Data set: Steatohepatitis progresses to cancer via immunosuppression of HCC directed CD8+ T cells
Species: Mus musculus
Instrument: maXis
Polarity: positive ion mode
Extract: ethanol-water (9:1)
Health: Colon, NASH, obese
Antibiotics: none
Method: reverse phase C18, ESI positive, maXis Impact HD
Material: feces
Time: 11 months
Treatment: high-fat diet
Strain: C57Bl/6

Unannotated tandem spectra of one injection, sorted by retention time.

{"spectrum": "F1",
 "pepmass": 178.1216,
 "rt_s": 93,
 "Mz": [91.054,98.976,119.058,138.057,155.968,156.971,178.121],
 "i": [0.095,0.087,0.130,0.075,0.099,0.095,1.000]}

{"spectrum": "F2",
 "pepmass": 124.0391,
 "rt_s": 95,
 "Mz": [123.037,123.053,123.099,124.039,124.089],
 "i": [0.053,0.057,0.075,1.000,0.263]}

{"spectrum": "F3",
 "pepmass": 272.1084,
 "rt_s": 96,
 "Mz": [129.105,133.027,155.082,156.079,157.079,158.998,171.111,173.047,173.090,193.039,203.105,215.992,218.132,250.087,255.215,265.168,266.144,272.107],
 "i": [0.117,0.064,0.128,0.060,0.049,0.055,0.085,0.062,0.141,0.053,0.056,0.058,0.058,0.055,0.060,0.070,0.077,1.000]}

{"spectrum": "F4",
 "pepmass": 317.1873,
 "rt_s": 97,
 "Mz": [86.099,88.072,145.085,147.114,157.079,159.093,165.088,171.042,187.154,196.102,201.090,201.112,215.138,217.121,228.138,272.122,302.164,303.146],
 "i": [0.602,0.274,0.301,0.257,0.292,0.283,0.310,0.310,0.336,0.310,1.000,0.442,0.460,0.265,0.292,0.274,0.345,0.283]}

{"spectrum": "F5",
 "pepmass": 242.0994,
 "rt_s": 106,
 "Mz": [85.049,88.042,99.044,117.055,124.125,127.050,129.103,136.078,136.929,151.097,155.977,157.089,170.919,178.087,195.968,218.083,234.115,242.099],
 "i": [0.107,0.134,0.070,0.105,0.096,0.110,0.070,0.099,0.078,0.078,0.099,0.091,0.070,0.078,0.072,0.107,0.072,1.000]}

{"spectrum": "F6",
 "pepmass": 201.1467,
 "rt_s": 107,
 "Mz": [84.086,86.098,87.100,99.079,116.072,125.073,135.133,138.029,158.092,173.006,175.065,175.118,176.119,177.121,187.115,195.964,199.180,201.146],
 "i": [0.042,1.000,0.071,0.045,0.060,0.039,0.049,0.050,0.065,0.039,0.050,0.395,0.056,0.046,0.061,0.039,0.072,0.532]}

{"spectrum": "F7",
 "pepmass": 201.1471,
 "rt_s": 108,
 "Mz": [86.098,87.101,112.085,116.072,132.106,133.038,141.069,154.087,156.121,158.092,165.093,175.120,178.115,185.084,185.105,196.163,199.176,201.146],
 "i": [1.000,0.047,0.048,0.077,0.029,0.031,0.031,0.031,0.054,0.052,0.028,0.316,0.047,0.039,0.062,0.033,0.046,0.591]}

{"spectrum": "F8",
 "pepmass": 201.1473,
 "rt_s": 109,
 "Mz": [84.084,86.098,87.101,112.084,116.070,122.064,129.104,130.107,137.107,156.980,158.094,159.097,175.085,175.119,176.976,182.088,187.120,201.147],
 "i": [0.026,1.000,0.070,0.025,0.025,0.029,0.023,0.032,0.024,0.027,0.059,0.038,0.025,0.283,0.030,0.023,0.044,0.397]}

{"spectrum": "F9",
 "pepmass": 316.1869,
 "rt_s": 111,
 "Mz": [86.098,116.074,132.102,141.063,149.058,171.109,172.114,187.069,191.121,201.123,203.104,215.141,219.145,228.135,255.141,302.136,314.110,314.180],
 "i": [0.902,0.379,0.281,0.464,0.373,0.307,0.418,1.000,0.294,0.641,0.576,0.745,0.373,0.405,0.347,0.399,0.294,1.000]}

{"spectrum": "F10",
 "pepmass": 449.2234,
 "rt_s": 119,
 "Mz": [138.054,171.079,187.146,188.070,194.052,201.123,202.132,203.106,221.112,222.118,229.117,244.165,247.107,330.166,332.193,431.221,447.186,449.222],
 "i": [0.241,0.194,0.299,0.180,0.187,0.986,0.211,0.313,1.000,0.238,0.371,0.170,0.269,0.255,0.184,0.245,0.197,0.751]}

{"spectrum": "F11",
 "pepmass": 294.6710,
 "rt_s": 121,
 "Mz": [84.046,84.082,86.098,88.042,102.057,114.070,120.081,129.103,136.068,141.102,147.114,166.084,186.123,201.122,202.125,205.099,277.115,277.152],
 "i": [0.115,0.123,0.527,0.144,0.147,0.112,0.259,0.270,0.123,0.133,0.263,0.259,0.201,1.000,0.114,0.171,0.227,0.309]}

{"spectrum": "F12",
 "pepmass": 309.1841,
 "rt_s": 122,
 "Mz": [86.098,87.100,129.104,133.099,142.123,147.114,158.091,173.127,175.119,187.143,201.135,215.138,227.098,269.121,287.144,300.175,304.162,309.184],
 "i": [1.000,0.043,0.163,0.052,0.045,0.061,0.065,0.255,0.221,0.216,0.049,0.099,0.086,0.151,0.068,0.045,0.115,0.401]}

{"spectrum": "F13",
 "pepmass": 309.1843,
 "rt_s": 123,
 "Mz": [84.083,86.097,116.073,136.075,147.114,173.120,175.117,183.111,187.143,216.140,226.122,251.112,273.101,273.175,286.173,300.682,304.160,309.184],
 "i": [0.086,1.000,0.216,0.089,0.155,0.181,0.221,0.090,0.388,0.087,0.090,0.087,0.103,0.092,0.105,0.136,0.136,0.598]}

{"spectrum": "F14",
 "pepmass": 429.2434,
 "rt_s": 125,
 "Mz": [86.094,127.088,197.092,201.080,211.144,215.137,219.103,225.081,239.109,253.129,314.171,316.154,369.203,374.181,409.221,427.212,427.252,429.245],
 "i": [0.051,0.049,0.051,0.070,0.059,0.104,0.053,0.065,0.066,0.096,0.071,0.083,0.051,0.050,0.068,0.067,0.215,1.000]}

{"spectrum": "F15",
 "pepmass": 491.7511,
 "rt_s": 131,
 "Mz": [84.047,86.098,110.073,145.064,155.083,225.101,240.133,242.150,243.151,255.146,258.148,342.175,358.207,363.182,386.206,482.744,490.250,491.752],
 "i": [0.144,0.373,0.109,0.108,0.126,0.108,0.189,0.221,0.135,0.262,0.315,0.222,0.153,0.124,0.443,0.141,0.160,1.000]}

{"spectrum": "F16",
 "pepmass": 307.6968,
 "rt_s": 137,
 "Mz": [84.082,86.098,118.088,120.080,129.100,153.102,169.096,171.111,215.137,224.175,235.158,240.150,242.146,249.159,284.692,298.694,306.157,307.698],
 "i": [0.303,0.108,0.157,0.073,0.153,0.073,0.069,0.146,0.634,0.121,1.000,0.125,0.105,0.408,0.104,0.081,0.093,0.378]}

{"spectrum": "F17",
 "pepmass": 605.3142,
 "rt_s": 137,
 "Mz": [152.071,171.075,173.086,212.096,217.127,229.154,230.158,254.114,316.182,327.164,341.149,359.158,377.169,471.177,489.231,602.330,603.353,605.314],
 "i": [0.039,0.104,0.039,0.039,0.053,0.433,0.118,0.050,0.103,0.047,0.046,0.075,0.089,0.041,0.043,0.053,0.038,1.000]}

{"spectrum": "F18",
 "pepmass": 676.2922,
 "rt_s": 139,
 "Mz": [128.072,130.067,157.098,170.098,177.088,185.090,189.086,216.097,264.116,268.125,288.131,316.133,325.144,361.171,362.173,673.346,674.348,676.293],
 "i": [0.057,0.102,0.079,0.070,0.081,0.235,0.093,0.066,0.086,0.110,0.059,0.134,0.150,0.670,0.071,0.111,0.136,1.000]}

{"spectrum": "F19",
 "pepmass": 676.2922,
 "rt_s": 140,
 "Mz": [157.096,177.086,185.092,187.088,189.083,216.101,264.115,268.131,293.085,299.096,307.126,316.127,325.153,361.173,362.170,363.173,659.301,676.292],
 "i": [0.156,0.116,0.181,0.067,0.112,0.133,0.087,0.134,0.066,0.082,0.078,0.133,0.093,0.696,0.219,0.090,0.084,1.000]}

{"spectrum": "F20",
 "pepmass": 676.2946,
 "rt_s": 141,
 "Mz": [159.079,170.101,185.091,215.145,267.106,268.125,286.132,358.112,361.173,362.177,431.733,464.175,531.246,532.661,541.230,673.346,674.284,676.293],
 "i": [0.123,0.128,0.350,0.134,0.101,0.103,0.116,0.118,0.604,0.151,0.123,0.126,0.116,0.098,0.116,0.156,0.154,1.000]}

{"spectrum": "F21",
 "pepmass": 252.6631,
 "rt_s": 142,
 "Mz": [84.081,86.097,120.065,120.083,123.078,129.099,146.076,150.056,159.113,189.075,199.112,203.064,206.111,217.126,228.024,234.119,240.127,249.099],
 "i": [0.395,0.674,0.430,0.849,0.384,0.616,0.430,0.325,0.349,0.384,0.325,0.488,0.511,0.639,0.384,0.418,1.000,0.372]}

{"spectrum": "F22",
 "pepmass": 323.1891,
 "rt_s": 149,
 "Mz": [84.046,84.083,86.097,89.072,120.079,129.105,130.065,130.085,132.081,147.113,155.082,200.100,200.142,260.196,270.142,287.148,315.176,323.189],
 "i": [0.269,0.222,0.301,0.326,0.283,0.211,0.409,0.333,0.423,0.287,0.186,0.244,0.190,0.194,0.208,0.208,0.290,1.000]}

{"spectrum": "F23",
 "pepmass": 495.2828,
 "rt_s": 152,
 "Mz": [86.098,120.081,136.077,183.150,204.144,213.131,213.155,217.114,219.134,249.158,277.154,376.218,492.198,492.781,493.183,493.236,493.294,495.284],
 "i": [0.339,0.439,1.000,0.146,0.135,0.197,0.144,0.135,0.551,0.705,0.600,0.854,0.135,0.149,0.211,0.387,0.183,0.785]}

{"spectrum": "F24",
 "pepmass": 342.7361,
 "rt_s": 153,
 "Mz": [86.098,116.071,129.104,130.086,138.118,147.113,171.092,199.181,200.185,227.145,227.174,237.087,244.167,245.167,301.188,324.080,330.162,342.738],
 "i": [1.000,0.073,0.088,0.056,0.043,0.150,0.044,0.391,0.064,0.067,0.346,0.056,0.594,0.081,0.061,0.044,0.046,0.192]}

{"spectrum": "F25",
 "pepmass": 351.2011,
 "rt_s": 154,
 "Mz": [86.098,87.102,110.071,120.078,123.055,182.077,208.144,209.140,212.059,229.150,236.135,237.082,237.147,239.117,338.145,340.714,349.166,351.198],
 "i": [0.312,0.194,0.212,0.237,1.000,0.132,0.210,0.156,0.151,0.212,0.772,0.398,0.188,0.142,0.175,0.151,0.194,0.737]}

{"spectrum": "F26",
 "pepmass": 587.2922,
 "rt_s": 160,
 "Mz": [90.058,120.082,129.105,147.077,181.097,201.125,213.124,249.123,277.116,362.205,430.194,449.239,449.737,450.233,584.267,584.319,585.328,587.290],
 "i": [0.066,0.438,0.112,0.117,0.082,0.069,0.066,0.207,0.290,0.066,0.202,0.835,0.265,0.074,0.088,0.066,0.170,1.000]}

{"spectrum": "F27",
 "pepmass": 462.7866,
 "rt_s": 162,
 "Mz": [86.098,120.081,143.080,183.150,185.164,205.097,213.159,214.153,229.159,261.152,307.169,307.670,312.229,356.705,447.236,460.756,461.252,462.789],
 "i": [0.754,0.398,0.185,0.201,0.638,0.234,0.903,0.192,0.283,0.176,0.252,0.195,0.404,0.417,0.185,0.283,0.356,1.000]}

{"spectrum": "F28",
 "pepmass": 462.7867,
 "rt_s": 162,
 "Mz": [86.098,104.054,120.078,183.145,185.119,185.158,213.155,214.165,235.104,267.124,307.150,312.228,356.710,381.176,438.250,461.205,461.245,462.782],
 "i": [0.353,0.396,0.414,0.366,0.220,0.758,1.000,0.295,0.256,0.225,0.229,0.647,0.876,0.225,0.278,0.282,0.375,0.982]}

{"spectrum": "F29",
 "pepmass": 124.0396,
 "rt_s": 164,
 "Mz": [88.024,124.039],
 "i": [0.110,1.000]}

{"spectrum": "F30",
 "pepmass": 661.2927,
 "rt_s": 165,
 "Mz": [101.074,127.040,171.076,203.102,215.120,216.097,247.104,287.134,323.094,329.185,345.181,358.136,359.195,442.267,544.214,658.381,659.375,661.284],
 "i": [0.259,0.211,0.216,0.280,0.198,0.479,0.302,0.207,0.224,0.448,0.203,0.401,0.216,0.280,0.237,0.811,0.681,1.000]}
